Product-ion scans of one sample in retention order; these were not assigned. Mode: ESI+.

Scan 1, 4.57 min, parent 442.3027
440.258 6
440.146 7
375.238 100
323.096 6
267.170 6
265.159 7
253.196 7
250.145 8
206.120 8
177.058 52
149.100 6
145.033 22
140.111 13
137.064 23
131.075 29
130.091 16
124.081 12
103.082 8

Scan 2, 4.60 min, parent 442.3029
389.258 9
375.238 100
323.092 8
309.088 13
267.171 8
260.040 8
250.147 10
242.028 11
233.131 12
177.058 67
157.105 11
147.121 10
145.032 30
140.112 14
137.065 36
131.075 20
124.081 12
119.092 9

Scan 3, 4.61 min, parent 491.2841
491.285 100
489.322 3
421.267 2
420.266 18
419.264 69
369.197 6
351.187 8
333.224 3
261.164 3
233.168 3
209.137 4
120.086 3

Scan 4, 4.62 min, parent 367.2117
367.211 100
365.196 11
351.177 4
349.195 3
263.086 5
261.189 5
211.152 3
185.134 3
169.108 3
163.078 3
159.122 4
149.066 7
147.122 4
137.063 5
125.101 3
123.085 3
119.092 3
110.077 5

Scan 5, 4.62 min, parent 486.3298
486.329 6
484.289 8
483.320 5
419.264 100
369.198 16
359.161 11
351.186 15
349.168 5
333.175 6
247.088 5
233.169 9
197.134 4
156.081 5
147.118 7
131.074 24
130.090 7
120.086 10
86.102 5

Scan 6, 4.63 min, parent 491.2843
491.285 100
420.268 19
419.264 76
369.196 6
351.186 7

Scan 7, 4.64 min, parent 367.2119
367.212 100
365.235 4
365.193 10
351.180 6
263.083 6
180.108 4
177.133 5
175.116 5
159.089 4
157.105 5
147.122 6
145.106 4
135.085 4
133.106 7
126.095 4
120.085 7
119.092 6
110.076 6

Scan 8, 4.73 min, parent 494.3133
492.288 19
491.284 47
419.265 33
412.291 21
376.215 28
330.209 66
313.188 34
312.200 100
304.194 39
288.169 19
287.167 91
277.220 18
258.190 43
245.157 56
165.060 19
161.063 18
136.081 22
134.065 18

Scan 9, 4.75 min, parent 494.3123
491.284 20
419.262 18
412.286 15
376.214 23
331.212 18
331.084 15
330.210 55
313.185 45
312.199 100
304.195 18
287.167 47
258.189 27
245.158 28
186.153 12
182.084 12
161.065 14
136.081 12
134.066 19

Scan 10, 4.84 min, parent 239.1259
209.073 19
203.116 22
191.062 30
174.095 100
173.051 11
154.080 75
153.073 8
151.033 19
149.018 10
145.076 12
134.065 33
133.022 21
131.008 15
125.059 20
115.011 26
114.049 12
112.997 9
105.043 10

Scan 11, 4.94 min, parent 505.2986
505.299 100
503.300 4
503.261 2
448.297 2
447.294 5
434.282 10
433.278 45
369.196 1
355.264 3

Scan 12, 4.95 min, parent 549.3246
549.326 100
547.357 12
546.344 2
479.308 2
478.307 10
477.304 42
455.312 2
381.317 2

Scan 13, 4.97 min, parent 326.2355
324.236 92
177.132 40
159.122 24
153.132 20
151.117 22
149.137 43
135.121 40
135.084 16
133.106 82
132.107 55
131.090 26
117.076 14
107.090 32
105.075 20
93.075 45
91.059 24
86.102 100
83.055 13

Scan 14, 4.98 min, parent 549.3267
549.327 100
547.362 22
546.348 3
546.315 3
529.335 1
479.312 1
478.309 9
477.305 33
463.216 2
455.317 3
447.243 1
445.208 2
427.196 2
369.204 1
355.267 3
184.080 1
137.063 2
132.107 2

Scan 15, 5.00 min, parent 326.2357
324.236 100
309.175 5
177.133 11
159.120 9
151.117 10
149.138 16
135.121 15
133.107 27
132.107 24
131.090 8
123.084 5
117.073 8
109.068 7
107.091 13
97.070 6
93.075 15
91.059 8
86.102 34

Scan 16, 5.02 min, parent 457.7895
455.262 7
455.232 4
447.244 7
431.270 6
390.257 8
389.255 100
387.237 6
369.198 5
363.216 4
355.267 12
351.188 6
333.181 4
189.132 5
159.121 9
149.101 16
147.121 5
131.075 5
121.107 5

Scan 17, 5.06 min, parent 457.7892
455.260 8
455.228 5
447.241 9
390.259 12
389.253 100
387.237 6
369.195 6
355.268 10
353.200 5
351.188 12
333.176 5
213.166 5
161.136 8
159.122 7
149.100 26
147.121 11
131.074 6
119.092 5

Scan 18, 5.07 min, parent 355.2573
353.234 84
297.187 35
245.158 53
235.152 59
225.166 52
209.138 44
199.152 49
185.136 52
183.120 54
171.120 53
159.121 68
157.106 86
147.122 37
145.105 100
143.089 52
133.105 46
119.090 40
105.075 35

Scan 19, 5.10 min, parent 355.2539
355.249 100
353.238 28
297.189 18
271.172 13
245.158 17
235.152 17
225.166 20
209.136 16
199.152 19
185.136 26
183.121 22
171.120 14
159.123 16
157.105 26
147.121 14
145.105 40
143.090 32
119.091 17

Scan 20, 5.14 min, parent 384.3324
367.326 5
366.323 15
365.319 46
349.295 30
348.292 100
330.281 7
231.215 6
159.122 4
149.137 4
147.121 7
133.105 6
121.106 6
119.090 4
109.107 7
95.089 10
93.075 8
81.075 6
72.087 14

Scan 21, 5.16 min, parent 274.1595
233.132 18
224.128 100
215.123 51
206.118 41
200.115 24
187.095 18
183.092 15
161.136 14
159.121 25
145.105 14
133.105 26
119.090 15
109.105 14
105.074 22
98.981 21
95.089 21
93.076 16
81.076 16

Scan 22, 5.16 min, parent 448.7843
447.243 100
446.781 5
446.277 10
445.227 5
437.275 5
430.236 8
429.233 32
411.222 7
373.277 5
356.267 7
355.265 24
337.253 6
195.142 6
161.136 7
159.121 12
133.106 5
124.079 6
95.091 5

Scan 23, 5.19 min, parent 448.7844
447.244 100
446.271 14
430.237 10
429.234 30
411.222 8
373.274 7
356.269 6
355.266 29
337.254 7
253.194 6
161.136 6
159.122 10
147.122 6
145.105 7
140.111 14
138.094 6
135.121 7
124.080 14

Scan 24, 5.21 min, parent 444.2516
444.250 14
429.230 6
355.263 6
279.174 8
253.193 5
252.183 9
251.179 42
235.147 4
233.168 4
207.152 17
161.138 4
159.121 4
147.120 4
140.111 17
139.099 11
138.096 100
124.080 9
122.065 17

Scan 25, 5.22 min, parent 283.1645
233.134 38
224.129 100
215.124 98
206.117 46
200.117 23
197.110 18
196.102 17
190.097 11
161.139 13
159.122 23
147.122 11
145.107 14
133.105 11
131.089 13
107.090 14
105.075 15
95.091 14
93.075 10

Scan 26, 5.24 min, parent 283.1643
251.100 9
233.133 24
224.129 100
215.124 63
206.119 36
200.118 14
197.113 13
196.097 13
190.097 11
161.137 11
159.121 23
145.105 11
133.107 12
131.091 10
119.090 11
107.091 11
105.075 12
95.090 10

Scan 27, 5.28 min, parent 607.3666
607.368 100
605.336 3
604.369 2
583.231 2
565.215 2
549.356 1
537.343 2
536.350 7
535.346 18
486.262 2
485.259 3
468.217 2
467.250 2
301.162 1
291.175 2
289.158 6
166.089 3
148.080 1

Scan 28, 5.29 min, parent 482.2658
354.206 11
353.202 63
336.195 15
335.192 100
318.185 5
317.182 27
290.197 5
289.194 26
279.171 5
245.168 6
188.147 12
177.115 4
176.111 32
169.137 6
160.081 5
158.101 11
86.102 5

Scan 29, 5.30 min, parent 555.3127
555.311 100
553.293 8
426.270 4
333.209 12
190.172 5
189.168 16
164.042 6
147.121 4
145.108 4
144.106 10
133.106 6
130.090 5
130.054 17
122.031 6
119.090 10
105.075 4
91.059 4
85.034 9

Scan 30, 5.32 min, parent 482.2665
354.206 9
353.202 61
336.195 16
335.192 100
318.187 5
317.182 27
290.198 6
289.194 31
279.175 5
245.169 8
188.147 15
177.115 7
176.111 37
169.138 7
160.080 6
158.101 12
132.085 3
86.102 7

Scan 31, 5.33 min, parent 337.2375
337.237 13
335.192 100
321.205 5
318.186 5
317.181 33
247.096 5
231.107 4
213.082 4
208.060 4
183.072 4
165.010 5
163.079 6
149.063 9
128.992 5
123.049 17
121.073 4
110.978 6
105.074 4

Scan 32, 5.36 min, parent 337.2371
337.237 9
335.190 100
318.185 8
317.182 29
283.172 8
263.102 5
203.109 10
171.121 5
165.094 43
163.113 5
163.077 6
159.121 7
157.105 5
107.089 5
105.076 8
97.972 5
95.091 5
85.034 5

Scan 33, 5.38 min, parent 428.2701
412.226 5
411.222 15
374.281 5
373.275 20
356.268 25
355.265 100
337.255 5
261.187 5
247.172 8
245.157 6
227.183 4
213.167 9
199.152 5
161.136 7
159.121 8
147.121 9
145.105 7
107.091 6

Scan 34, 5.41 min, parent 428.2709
412.226 4
411.223 15
393.213 5
373.277 11
356.269 24
355.266 100
337.253 5
287.223 5
247.171 6
245.156 7
213.167 8
199.151 7
161.137 5
159.121 6
147.121 6
145.106 6
133.106 4
85.034 8

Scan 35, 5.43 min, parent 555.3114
555.312 100
378.265 4
334.212 7
333.208 21
274.113 8
243.151 5
231.177 4
203.183 6
189.168 8
183.069 5
164.041 5
144.106 14
133.106 6
131.075 4
130.091 12
122.032 6
119.089 4
85.034 21

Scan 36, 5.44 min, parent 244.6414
233.134 20
224.128 100
215.125 37
206.117 36
203.064 28
197.109 30
196.098 21
193.044 20
170.082 59
169.075 31
145.105 21
131.091 28
107.090 31
105.075 36
97.973 57
93.075 26
91.060 27
81.076 26

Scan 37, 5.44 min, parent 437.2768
434.290 5
409.185 6
355.265 14
353.201 58
340.234 7
339.228 17
336.196 7
335.192 100
333.177 8
317.181 21
276.198 30
267.211 30
205.180 6
204.179 29
161.134 6
149.101 6
145.105 10
125.101 9

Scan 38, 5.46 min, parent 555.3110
555.311 100
553.299 4
455.315 5
334.214 4
333.209 22
277.092 6
274.114 5
203.182 7
189.168 8
183.069 5
164.041 5
144.106 11
133.105 5
131.075 24
130.090 14
122.031 6
119.090 6
85.034 17

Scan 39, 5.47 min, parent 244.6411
224.127 100
215.123 39
206.115 29
203.063 35
197.110 30
196.095 29
183.089 19
170.081 42
159.119 25
145.106 30
131.092 22
119.090 23
115.981 23
107.091 49
105.076 41
97.973 26
91.059 27
81.075 21

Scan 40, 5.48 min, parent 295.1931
277.181 7
249.187 3
233.132 5
232.137 5
224.128 9
215.123 3
203.115 13
191.063 4
177.093 4
174.094 13
165.094 3
163.078 7
160.063 3
154.080 9
149.063 5
137.064 8
124.052 9
123.049 100

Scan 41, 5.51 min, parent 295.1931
277.183 6
233.133 4
224.128 7
203.115 13
174.095 10
170.083 3
163.081 5
154.079 8
153.072 3
149.062 3
147.121 3
145.074 3
137.065 7
134.062 3
124.052 8
123.049 100
107.091 3
81.075 3

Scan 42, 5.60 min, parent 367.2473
367.248 100
365.266 53
365.193 9
365.165 6
351.338 14
348.284 11
334.311 16
332.298 14
330.279 11
201.093 6
163.117 7
161.096 6
135.120 7
121.107 9
119.091 8
105.076 7
95.089 9
72.088 9

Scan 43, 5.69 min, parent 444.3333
444.334 41
442.353 100
442.260 7
441.278 8
427.320 9
301.241 11
189.131 11
163.154 7
161.137 9
149.100 15
147.122 12
145.108 8
144.106 14
135.121 9
133.106 8
107.090 10
95.091 12
85.034 65

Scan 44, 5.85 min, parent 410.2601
401.256 20
392.753 14
392.251 19
373.274 24
356.272 20
355.267 69
337.251 21
309.261 100
215.184 21
213.166 15
199.150 15
161.137 13
159.120 17
149.138 19
147.121 18
145.105 37
133.105 17
119.090 14

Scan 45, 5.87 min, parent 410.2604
392.747 22
373.275 21
356.270 36
355.264 80
337.255 35
310.261 25
309.260 100
215.180 35
199.151 20
161.137 39
159.120 26
149.136 26
147.121 36
145.106 62
135.122 24
133.106 25
109.106 19
107.090 25

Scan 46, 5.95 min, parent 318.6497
300.045 15
282.033 100
264.021 51
256.053 24
254.039 10
246.012 17
238.042 26
222.012 18
210.047 15
204.002 23
202.018 16
159.123 12
147.121 12
145.108 14
135.122 9
119.091 15
109.106 9
95.091 11

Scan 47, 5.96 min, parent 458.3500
458.350 100
456.327 27
414.271 16
353.273 15
315.256 34
279.236 16
189.132 20
187.152 12
161.137 16
159.122 14
149.101 42
147.121 13
145.106 15
135.121 21
121.105 20
109.107 15
95.090 12
85.034 61

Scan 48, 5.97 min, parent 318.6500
283.033 14
282.032 100
264.021 50
256.052 25
254.035 16
246.012 18
238.043 23
222.012 20
220.032 28
210.047 19
204.001 17
202.021 20
199.155 14
147.121 22
145.106 19
135.121 15
107.091 13
95.090 17

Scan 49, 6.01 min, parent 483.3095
483.309 100
481.295 12
468.208 5
467.207 20
460.202 5
408.198 7
354.207 8
353.201 51
343.131 4
336.193 14
335.192 66
333.241 7
317.180 19
299.142 11
189.131 9
149.100 19
135.122 4
125.100 5

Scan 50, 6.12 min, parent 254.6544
225.136 100
217.078 44
216.131 47
203.062 50
199.068 43
197.107 46
184.098 50
178.096 43
177.090 54
170.082 71
147.122 44
130.051 73
119.090 51
107.091 95
105.075 49
95.091 63
93.075 59
81.076 66

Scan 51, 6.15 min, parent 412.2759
395.226 9
358.285 26
357.282 100
339.273 8
275.204 10
261.187 10
247.173 13
215.184 13
195.141 9
175.152 11
163.152 9
161.137 12
149.137 11
147.122 15
135.121 13
133.106 9
109.106 11
107.090 11

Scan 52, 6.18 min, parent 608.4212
468.274 4
467.269 16
465.254 5
450.263 10
449.259 40
448.249 5
447.243 22
432.252 5
431.248 18
429.230 5
413.237 5
411.269 4
359.287 4
358.284 29
357.281 100
339.269 5
261.189 4
215.182 4

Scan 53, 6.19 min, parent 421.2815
421.282 5
418.290 5
411.226 4
357.276 6
333.255 7
189.132 17
185.142 5
175.153 7
175.116 4
161.137 11
159.120 9
151.081 10
150.102 9
149.101 100
145.106 6
110.076 14
109.107 7
105.073 9

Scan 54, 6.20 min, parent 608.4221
468.269 5
467.267 17
465.250 7
450.261 16
449.258 47
448.246 6
447.243 24
432.250 5
431.250 20
429.234 8
413.239 4
411.269 6
358.286 26
357.281 100
339.273 5
215.181 5
165.095 18
149.138 5

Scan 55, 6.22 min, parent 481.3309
481.331 100
450.266 3
437.265 5
432.251 2
398.276 3
397.273 10
353.201 2
341.211 3
335.191 3
313.216 2
308.287 2
307.286 23
306.282 60
191.109 3
149.100 4

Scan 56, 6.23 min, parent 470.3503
470.351 100
467.308 10
449.262 14
431.245 12
379.248 10
278.221 10
277.219 37
175.152 10
161.137 11
149.136 10
147.120 17
144.105 14
135.121 16
123.122 10
121.104 25
109.107 12
93.073 10
85.034 46

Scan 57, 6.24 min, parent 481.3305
481.330 100
450.261 2
437.266 3
398.277 4
397.272 9
353.198 1
341.210 2
335.194 2
313.216 2
308.288 1
307.285 16
306.282 39
191.108 2
149.101 4

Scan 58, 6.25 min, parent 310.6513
308.259 11
284.046 11
267.042 11
266.036 100
248.026 61
240.058 28
238.042 39
230.017 26
222.046 19
220.032 32
204.037 15
202.019 21
199.152 9
186.027 16
159.122 9
133.105 10
123.048 17
119.088 9

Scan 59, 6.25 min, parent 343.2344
341.214 21
336.196 21
335.192 100
325.225 30
323.192 29
317.182 25
302.219 45
287.121 19
261.099 18
247.085 25
229.075 35
177.108 24
165.022 16
161.137 25
133.105 24
109.106 25
81.075 22
67.060 28

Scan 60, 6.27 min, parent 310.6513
308.262 18
284.049 11
267.039 13
266.037 100
248.026 61
240.057 19
238.042 39
230.016 24
222.047 17
220.032 26
204.036 14
202.020 22
199.153 9
186.027 16
184.010 11
145.105 11
123.049 15
119.091 10

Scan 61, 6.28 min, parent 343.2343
336.198 22
335.192 100
334.226 34
325.225 61
316.218 26
311.229 21
302.219 33
261.108 18
247.090 39
231.097 18
211.069 19
149.100 20
147.123 21
133.106 19
109.104 43
105.075 19
95.091 53
81.076 24

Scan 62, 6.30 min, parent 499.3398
499.339 100
497.805 5
497.322 44
479.314 2
461.792 2
461.295 4
333.243 2
195.007 2

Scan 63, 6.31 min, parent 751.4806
751.481 100
681.464 1
680.463 3
679.458 7
437.193 1
131.075 1

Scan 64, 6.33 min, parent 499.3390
499.339 100
497.806 19
497.314 62
496.309 2
479.313 4
462.297 3
461.792 10
461.291 17
195.005 3

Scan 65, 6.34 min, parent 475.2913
475.290 100
473.328 15
467.267 8
449.256 26
440.283 9
439.781 15
439.281 27
431.247 24
413.235 9
307.282 7
306.281 80
259.143 7
201.098 10
189.131 14
149.101 36
147.122 9
131.075 12
95.090 8

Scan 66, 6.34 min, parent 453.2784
453.276 100
451.407 26
451.278 19
450.408 44
417.263 11
415.281 12
357.278 10
335.192 11
334.310 11
321.299 10
320.298 10
145.104 12
133.104 11
131.075 18
121.106 10
119.088 11
107.092 12
100.081 31

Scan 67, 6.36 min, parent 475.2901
475.291 100
473.323 20
473.297 14
450.260 8
449.256 31
439.778 11
439.278 27
431.248 22
413.242 13
307.287 10
306.281 68
201.101 9
189.130 14
175.113 7
161.137 7
149.100 22
133.106 10
131.074 11

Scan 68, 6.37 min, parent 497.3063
497.312 100
495.309 39
494.337 4
481.340 4
479.321 6
462.294 7
461.795 14
461.292 20
431.246 3
385.226 5
367.218 5
335.188 4
333.243 7
201.101 5
184.077 5
131.075 3
109.106 3
107.089 4

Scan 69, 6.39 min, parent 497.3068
495.308 100
494.295 9
481.328 7
479.309 11
462.300 6
461.795 6
461.292 18
461.251 5
449.261 7
367.218 9
333.244 9
256.156 5
221.139 6
184.078 6
161.139 6
149.134 6
133.108 6
121.108 7

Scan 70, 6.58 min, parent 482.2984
482.299 100
480.287 4
479.279 6
464.288 3
463.287 5
446.793 21
446.287 29
397.273 5
351.187 3
315.233 4
309.302 12
308.297 89
259.142 4
230.120 6
201.098 10
149.100 3
131.076 12
126.025 3

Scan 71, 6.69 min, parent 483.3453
483.346 100
481.330 13
464.283 1
463.284 1
397.272 1
333.241 1
309.301 1
308.297 3
149.102 1

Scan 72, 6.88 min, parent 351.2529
351.253 32
349.239 18
251.012 10
233.001 16
209.000 27
190.990 39
172.981 28
149.136 11
147.120 12
145.107 9
135.120 12
135.002 12
123.048 24
121.107 14
116.991 35
109.106 9
107.091 14
98.981 100

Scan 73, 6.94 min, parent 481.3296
481.330 100
479.318 3
479.287 2
355.216 3
337.209 5
317.247 7
308.299 2
293.272 6
240.102 3
187.042 4
184.077 12
181.030 3
165.094 3
149.101 3
125.004 5
124.080 5
104.112 8
86.101 3

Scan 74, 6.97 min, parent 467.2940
467.295 100
465.295 22
431.279 5
428.215 3
427.283 6
389.217 3
337.208 4
292.302 9
189.129 6
189.101 3
149.101 11
133.108 4
131.091 3
121.105 3
109.108 3
95.090 3

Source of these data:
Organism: Mus musculus
Acquired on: impact
Run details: health: healthy; time: day 17 post-infection; treatment: uninfected control; method: LC-MS C18 positive ESI, maXis Impact; material: feces; extract: 50% methanol; latitude and longitude as deposited: 32.84 N, 117.26 W; infection phase: post
MassIVE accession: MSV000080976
